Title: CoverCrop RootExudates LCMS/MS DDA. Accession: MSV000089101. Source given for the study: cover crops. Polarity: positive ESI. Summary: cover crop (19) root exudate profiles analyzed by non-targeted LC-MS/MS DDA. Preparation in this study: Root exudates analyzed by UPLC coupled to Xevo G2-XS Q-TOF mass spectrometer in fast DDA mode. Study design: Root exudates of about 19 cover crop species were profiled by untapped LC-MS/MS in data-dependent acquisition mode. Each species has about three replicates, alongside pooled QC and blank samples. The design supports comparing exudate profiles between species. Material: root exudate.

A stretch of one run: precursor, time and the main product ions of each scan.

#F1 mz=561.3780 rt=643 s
247.139 80
339.859 33
345.226 33
363.986 40
367.026 33
383.199 51
392.974 38
394.864 49
405.202 45
429.444 33
439.808 45
477.096 100
478.124 36
485.048 44

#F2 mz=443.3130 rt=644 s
113.964 75
215.144 83
266.907 79
275.160 75
285.077 100
321.193 75
334.176 100
342.958 79
361.929 75
395.285 83

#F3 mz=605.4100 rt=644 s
339.169 91
343.215 87
416.916 100
503.083 83
558.256 83
565.983 100
587.350 83

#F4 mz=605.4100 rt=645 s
243.125 49
301.074 46
305.919 71
321.034 44
328.349 61
360.073 49
387.063 49
438.240 54
457.011 44
481.921 51
485.084 61
551.033 46
605.408 100

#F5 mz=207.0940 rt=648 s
83.056 8
83.063 21
84.959 100
84.967 17
93.015 4
97.943 6
97.953 10
98.968 17
107.055 5
121.031 10
124.089 23
124.967 42
125.096 6
147.046 4
148.085 23
152.107 6
165.116 6
166.096 7

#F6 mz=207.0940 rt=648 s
66.038 4
83.057 8
83.064 20
84.061 3
84.961 100
97.957 3
98.957 7
98.963 17
120.961 6
121.033 3
124.087 16
124.969 13
147.107 3
148.086 17
148.095 8
149.092 3
165.123 4
192.043 4

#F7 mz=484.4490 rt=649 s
82.949 9
228.154 5
255.227 34
255.239 100
256.234 4
256.244 4
256.267 74
259.130 3
274.260 3
274.269 3
283.267 4
304.839 4
321.936 4
357.715 3
365.804 3
400.966 4
403.829 4
411.230 4

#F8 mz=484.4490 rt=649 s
107.969 7
136.920 6
200.868 8
202.122 7
252.860 8
255.012 6
255.228 53
255.239 52
256.232 13
256.266 100
256.278 35
258.832 7
385.811 7
385.835 10
395.186 6
399.203 7
421.127 6
445.030 6

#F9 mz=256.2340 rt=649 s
55.053 13
65.037 12
71.081 19
82.073 13
83.047 14
88.072 17
88.078 47
95.088 14
100.071 14
100.083 62
102.094 100
116.103 26
116.110 56
130.122 16
166.162 17
174.060 15
178.122 13
212.235 15

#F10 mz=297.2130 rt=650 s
70.076 3
81.071 2
88.079 12
91.063 2
102.088 5
102.097 6
147.116 2
149.020 2
158.154 4
165.061 3
169.023 3
219.210 3
237.218 2
238.249 2
256.257 37
256.267 100
257.263 15
257.277 13

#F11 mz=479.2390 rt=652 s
156.057 68
157.057 13
157.070 6
158.074 4
181.094 5
184.098 6
205.029 21
206.043 5
237.153 4
317.159 15
318.165 100
319.168 14
319.184 6
356.104 4
366.138 8
367.142 43
368.137 3
395.151 3

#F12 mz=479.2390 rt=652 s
156.056 67
157.067 40
183.080 4
184.094 3
205.026 7
205.035 10
206.037 8
264.915 3
308.984 3
317.165 17
318.164 100
319.168 19
343.240 3
366.129 3
367.136 56
368.136 6
371.161 3
380.842 3
